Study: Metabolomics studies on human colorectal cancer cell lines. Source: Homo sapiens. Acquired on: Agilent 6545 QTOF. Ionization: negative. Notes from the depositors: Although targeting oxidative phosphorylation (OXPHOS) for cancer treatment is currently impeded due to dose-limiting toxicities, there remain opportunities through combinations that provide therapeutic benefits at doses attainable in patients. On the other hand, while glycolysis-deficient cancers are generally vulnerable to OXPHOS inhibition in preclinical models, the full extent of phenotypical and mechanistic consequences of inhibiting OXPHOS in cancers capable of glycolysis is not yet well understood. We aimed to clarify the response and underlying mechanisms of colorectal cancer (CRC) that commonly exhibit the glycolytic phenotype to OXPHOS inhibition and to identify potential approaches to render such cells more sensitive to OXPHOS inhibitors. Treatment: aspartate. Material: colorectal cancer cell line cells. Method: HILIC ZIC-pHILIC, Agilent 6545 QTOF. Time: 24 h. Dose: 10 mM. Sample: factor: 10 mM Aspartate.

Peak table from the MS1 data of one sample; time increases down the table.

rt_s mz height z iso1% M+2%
380 434.124 3.0e3 - - -
380 108.998 2.9e3 - - -
380 603.986 2.4e3 - - -
380 165.000 2.3e3 - - -
382 347.103 2.5e3 - - -
382 816.570 2.3e3 - - -
384 220.936 2.3e3 - - -
385 331.000 2.8e3 - - -
387 742.567 2.4e3 - - -
389 60.010 2.2e3 - - -
391 242.961 2.1e3 - - -
392 416.111 4.7e3 - - -
392 281.003 3.3e3 - - -
392 700.526 3.0e3 - - -
392 373.104 2.4e3 - - -
393 146.040 3.4e3 - - -
394 339.221 3.3e3 - - -
395 848.636 4.3e3 - - -
395 834.523 2.1e3 - - -
396 834.592 2.3e3 - - -
397 256.236 2.6e3 - - -
397 240.142 2.3e3 - - -
397 765.566 3.3e3 - - -
397 295.002 2.7e3 - - -
398 997.014 1.1e4 - - -
399 357.931 2.2e3 - - -
399 120.053 5.6e3 - - -
401 844.590 2.2e3 - - -
402 255.252 5.2e3 - - -
402 391.096 2.3e3 - - -
402 849.640 2.3e3 - - -
403 331.001 2.7e3 - - -
403 998.015 2.6e3 - - -
404 435.106 9.8e3 - - -
404 247.456 4.9e3 - - -
405 255.232 9.3e3 - - -
405 352.098 7.5e3 - - -
406 283.283 5.3e3 - - -
406 108.020 3.4e3 - - -
407 594.962 6.1e3 - - -
407 848.637 4.2e3 1 49 -
407 480.969 2.3e3 - - -
408 391.093 2.3e3 - - -
409 380.999 2.3e3 - - -
409 444.973 9.4e3 - - -
409 294.982 5.9e3 - - -
409 297.152 5.7e3 - - -
409 90.021 4.5e3 - - -
409 199.007 2.7e3 - - -
410 331.000 3.3e3 - - -
410 807.990 2.9e3 - - -
411 394.975 9.6e3 - - -
411 416.111 5.3e3 - - -
411 594.988 2.8e3 - - -
411 297.173 2.7e3 - - -
411 844.585 2.2e3 - - -
412 135.985 6.4e3 - - -
412 293.196 4.2e3 - - -
413 284.267 2.6e3 - - -
413 994.936 2.2e3 - - -
414 434.099 6.9e3 - - -
414 444.997 4.6e3 - - -
414 154.087 2.7e3 - - -
414 372.098 2.6e3 - - -
415 498.953 7.3e3 - - -
415 181.006 4.1e3 - - -
415 250.978 3.5e3 - - -
415 944.940 2.6e3 - - -
415 258.940 2.3e3 - - -
416 244.985 8.9e3 - - -
416 295.002 2.6e3 - - -
416 256.236 2.4e3 - - -
417 828.990 3.4e3 - - -
417 599.156 3.4e3 - - -
418 238.146 2.7e3 - - -
418 844.565 2.2e3 - - -
419 180.989 8.0e3 - - -
419 325.205 7.0e3 - - -
419 245.003 4.5e3 - - -
419 94.005 3.5e3 - - -
419 138.020 3.2e3 - - -
420 130.993 7.0e3 - - -
420 380.976 4.5e3 - - -
420 131.007 4.0e3 - - -
420 326.030 2.9e3 - - -
420 329.114 2.6e3 - - -
420 297.174 2.3e3 - - -
420 194.988 8.9e3 - - -
420 394.998 4.6e3 - - -
420 373.083 3.9e3 - - -
420 1007.000 2.4e3 - - -
421 444.996 4.6e3 - - -
421 849.641 2.2e3 - - -
422 280.983 8.5e3 - - -
422 330.980 6.2e3 - - -
422 195.005 4.3e3 - - -
422 430.973 3.6e3 - - -
422 373.104 2.4e3 - - -
422 416.088 9.8e3 - - -
422 311.188 7.2e3 - - -
423 494.970 9.1e3 - - -
423 544.966 8.3e3 - - -
423 96.009 2.8e3 - - -
424 876.678 2.3e3 - - -
424 138.988 2.2e3 - - -
424 339.200 7.6e3 - - -
424 848.639 4.3e3 - - -
424 163.988 4.1e3 - - -
424 339.221 3.9e3 - - -
424 326.187 3.6e3 - - -
424 594.989 3.1e3 - - -
424 144.992 2.7e3 - - -
424 694.983 2.5e3 - - -
425 344.978 9.0e3 - - -
425 141.924 3.1e3 - - -
425 434.122 2.8e3 - - -
425 302.928 2.7e3 - - -
425 233.039 2.6e3 - - -
425 220.936 2.5e3 - - -
426 352.098 7.0e3 - - -
426 471.966 5.7e3 - - -
426 196.028 4.7e3 - - -
426 165.000 3.9e3 - - -
426 938.004 3.3e3 - - -
426 242.961 3.1e3 - - -
426 716.522 2.8e3 - - -
426 379.932 2.3e3 - - -
426 987.011 7.4e3 - - -
426 164.984 6.7e3 - - -
426 111.001 3.7e3 - - -
426 766.566 3.4e3 - - -
426 122.967 2.9e3 - - -
426 1171.978 2.9e3 - - -
426 240.160 2.6e3 - - -
426 197.957 2.4e3 - - -
427 198.954 8.4e3 - - -
427 258.921 6.1e3 - - -
427 340.202 2.4e3 - - -
427 874.660 2.3e3 - - -
427 380.999 2.2e3 - - -
428 471.942 1.2e4 - - -
428 90.010 1.0e4 - - -
428 112.986 5.4e3 - - -
428 198.971 4.5e3 - - -
428 894.943 3.8e3 - - -
428 114.936 3.1e3 - - -
428 260.129 4.1e3 - - -
428 112.999 3.2e3 - - -
428 149.995 2.4e3 - - -
429 388.968 1.0e4 - - -
429 66.010 7.5e3 - - -
429 375.029 5.0e3 - - -
429 344.999 4.7e3 - - -
429 66.020 3.4e3 - - -
429 389.077 3.3e3 - - -
429 375.052 3.3e3 - - -
429 240.142 2.6e3 - - -
429 196.045 2.4e3 - - -
430 143.021 1.0e4 - - -
430 171.030 1.0e4 - - -
430 214.145 9.7e3 - - -
430 241.144 8.3e3 - - -
430 171.065 7.7e3 - - -
430 83.050 7.3e3 - - -
430 115.076 7.1e3 - - -
430 127.053 6.9e3 - - -
430 143.035 6.6e3 - - -
430 215.094 5.7e3 - - -
430 341.159 5.1e3 - - -
430 101.061 5.1e3 - - -
430 115.040 5.0e3 - - -
430 228.159 4.9e3 - - -
430 300.120 4.2e3 - - -
430 199.061 4.1e3 - - -
430 729.086 4.0e3 - - -
430 83.062 3.9e3 - - -
430 147.042 3.9e3 - - -
430 143.071 3.9e3 - - -
430 359.171 3.8e3 - - -
430 213.075 3.7e3 - - -
430 79.958 3.7e3 - - -
430 290.990 3.6e3 - - -
430 172.986 3.6e3 - - -
430 157.065 3.6e3 - - -
430 241.163 3.6e3 - - -
430 257.102 3.6e3 - - -
430 152.987 3.5e3 - - -
430 115.090 3.5e3 - - -
430 175.097 3.4e3 - - -
430 333.154 3.2e3 - - -
430 199.096 3.1e3 - - -
430 284.151 3.1e3 - - -
430 216.141 3.1e3 - - -
430 113.060 3.0e3 - - -
430 159.066 2.9e3 - - -
430 397.196 2.8e3 - - -
430 142.051 2.8e3 - - -
430 223.108 2.8e3 - - -
430 295.002 2.7e3 - - -
430 341.183 2.7e3 - - -
430 260.149 2.7e3 - - -
430 241.072 2.6e3 - - -
430 299.146 2.6e3 - - -
430 275.149 2.6e3 - - -
430 127.076 2.5e3 - - -
430 265.143 2.3e3 - - -
430 241.107 2.2e3 - - -
430 289.129 1.2e4 1 16 -
430 394.161 1.2e4 1 31 -
430 849.267 1.1e4 1 43 -
430 129.055 1.0e4 - - -
430 192.066 9.4e3 - - -
430 243.178 9.3e3 - - -
430 156.996 8.6e3 - - -
430 1030.351 8.2e3 1 43 31
430 293.114 8.1e3 - - -
430 200.129 7.9e3 - - -
430 748.218 7.8e3 1 46 -
430 117.056 7.6e3 - - -
430 157.051 7.6e3 - - -
430 156.005 7.3e3 - - -
430 694.342 6.9e3 1 46 -
430 125.005 6.6e3 - - -
430 203.091 6.3e3 - - -
430 394.183 6.3e3 - - -
430 217.107 6.2e3 - - -
430 216.123 6.2e3 - - -
430 229.107 5.9e3 - - -
430 245.102 5.9e3 - - -
430 203.056 5.7e3 - - -
430 231.086 5.6e3 - - -
430 257.139 5.6e3 - - -
430 188.093 5.6e3 - - -
430 317.158 5.4e3 - - -
430 243.123 5.4e3 - - -
430 129.070 5.2e3 - - -
430 201.076 5.2e3 - - -
430 217.072 5.2e3 - - -
430 131.034 5.1e3 - - -
430 233.102 4.9e3 - - -
430 309.101 4.8e3 - - -
430 157.012 4.6e3 - - -
430 96.960 4.6e3 - - -
430 87.009 4.5e3 - - -
430 158.083 4.4e3 - - -
430 185.045 4.2e3 - - -
430 200.146 4.1e3 - - -
430 261.133 4.1e3 - - -
430 242.175 4.1e3 - - -
430 331.139 4.0e3 - - -
430 203.110 3.9e3 - - -
430 141.055 3.9e3 - - -
430 133.087 3.8e3 - - -
430 388.198 3.8e3 - - -
430 125.061 3.6e3 - - -
430 185.081 3.4e3 - - -
430 156.021 3.4e3 - - -
430 1002.320 3.4e3 - - -
430 148.044 3.3e3 - - -
430 117.069 3.3e3 - - -
430 345.154 3.2e3 - - -
430 217.127 3.0e3 - - -
430 296.081 2.9e3 - - -
430 285.133 2.9e3 - - -
430 279.133 2.9e3 - - -
430 1052.335 2.9e3 - - -
430 273.134 2.8e3 - - -
430 243.087 2.8e3 - - -
430 233.122 2.8e3 - - -
430 211.097 2.6e3 - - -
430 327.142 2.6e3 - - -
430 347.169 2.6e3 - - -
430 209.047 2.6e3 - - -
430 226.108 2.5e3 - - -
430 155.071 2.5e3 - - -
430 215.055 2.4e3 - - -
430 367.176 2.3e3 - - -
430 1004.334 2.3e3 - - -
430 258.170 2.3e3 - - -
430 355.173 2.3e3 - - -
430 159.101 2.2e3 - - -
430 283.154 2.2e3 - - -
430 333.178 2.2e3 - - -
430 96.975 2.2e3 - - -
431 144.044 3.8e3 - - -
431 565.261 3.8e3 - - -
431 89.024 2.9e3 - - -
431 221.094 2.9e3 - - -
431 323.112 2.6e3 - - -
431 98.025 2.5e3 - - -
431 219.087 2.3e3 - - -
431 375.164 2.3e3 - - -
431 558.205 2.2e3 - - -
432 251.104 8.5e3 1 24 -
432 251.123 5.2e3 - - -
440 325.206 3.3e3 - - -
444 594.989 2.2e3 - - -
445 84.021 2.3e3 - - -
445 248.023 3.9e3 - - -
446 60.993 3.4e3 - - -
447 247.450 3.7e3 - - -
447 98.956 2.5e3 - - -
447 339.221 2.4e3 - - -
450 149.995 2.1e3 - - -
453 137.036 5.1e3 - - -
453 137.051 2.6e3 - - -
455 560.899 8.4e3 - - -
455 416.111 4.1e3 - - -
456 444.997 3.4e3 - - -
456 312.172 2.5e3 - - -
457 192.086 2.6e3 - - -
459 188.035 6.8e3 - - -
459 80.965 4.3e3 - - -
459 247.457 3.9e3 - - -
459 471.966 2.7e3 - - -
459 594.988 2.2e3 - - -
460 177.039 3.3e3 - - -
461 134.006 1.0e4 - - -
461 177.023 6.1e3 - - -
462 191.099 8.7e3 - - -
463 253.019 2.5e3 - - -
463 188.052 3.5e3 - - -
463 258.940 2.7e3 - - -
464 112.015 6.0e3 - - -
466 603.986 2.7e3 - - -
467 250.976 2.4e3 - - -
468 138.019 2.2e3 - - -
469 112.028 3.4e3 - - -
470 247.454 3.9e3 - - -
471 339.222 2.2e3 - - -
472 418.098 4.8e3 - - -
472 350.017 2.2e3 - - -
472 120.053 5.5e3 - - -
472 444.997 3.6e3 - - -
472 150.056 2.7e3 - - -
473 168.082 7.2e3 - - -
473 295.003 2.4e3 - - -
478 562.899 4.0e3 - - -
479 250.980 2.5e3 - - -
479 189.032 2.4e3 - - -
480 247.452 3.6e3 - - -
480 418.099 4.3e3 - - -
481 86.012 9.3e3 - - -
483 172.975 2.5e3 - - -
484 444.996 4.1e3 - - -
484 498.952 3.5e3 - - -
484 189.031 2.6e3 - - -
484 434.124 2.5e3 - - -
486 416.111 4.2e3 - - -
487 251.030 2.3e3 - - -
488 603.987 3.0e3 - - -
488 544.992 2.8e3 - - -
488 293.196 2.3e3 - - -
488 242.961 2.3e3 - - -
489 380.904 2.2e3 - - -
490 471.966 3.1e3 - - -
490 169.098 2.3e3 - - -
491 436.087 7.3e3 - - -
491 252.034 7.0e3 - - -
491 373.083 3.6e3 - - -
492 258.940 3.1e3 - - -
494 339.220 2.4e3 - - -
495 325.205 4.6e3 - - -
495 436.110 3.9e3 - - -
495 494.994 3.2e3 - - -
495 198.971 2.5e3 - - -
495 344.041 2.3e3 - - -
496 347.103 2.6e3 - - -
496 136.991 2.6e3 - - -
496 253.018 2.5e3 - - -
497 331.001 2.4e3 - - -
499 560.900 7.1e3 - - -
499 280.903 2.5e3 - - -
499 87.008 2.4e3 - - -
501 247.456 3.5e3 - - -
502 322.099 5.2e3 - - -
502 416.111 4.4e3 - - -
503 120.053 5.2e3 - - -
503 603.986 2.9e3 - - -
503 189.036 2.3e3 - - -
505 339.221 3.0e3 - - -
505 217.120 2.4e3 - - -
506 394.998 4.0e3 - - -
506 277.018 2.3e3 - - -
507 372.098 2.2e3 - - -
508 189.038 2.4e3 - - -
509 444.997 3.9e3 - - -
509 250.977 2.8e3 - - -
512 321.081 4.7e3 - - -
512 325.204 4.9e3 - - -
512 544.991 3.0e3 - - -
514 560.899 7.5e3 - - -
514 188.061 2.5e3 - - -
514 594.989 2.4e3 - - -
514 188.040 4.4e3 - - -
514 247.457 3.2e3 - - -
514 391.093 2.8e3 - - -
516 297.153 4.6e3 - - -
516 189.036 2.6e3 - - -
518 188.056 2.7e3 - - -
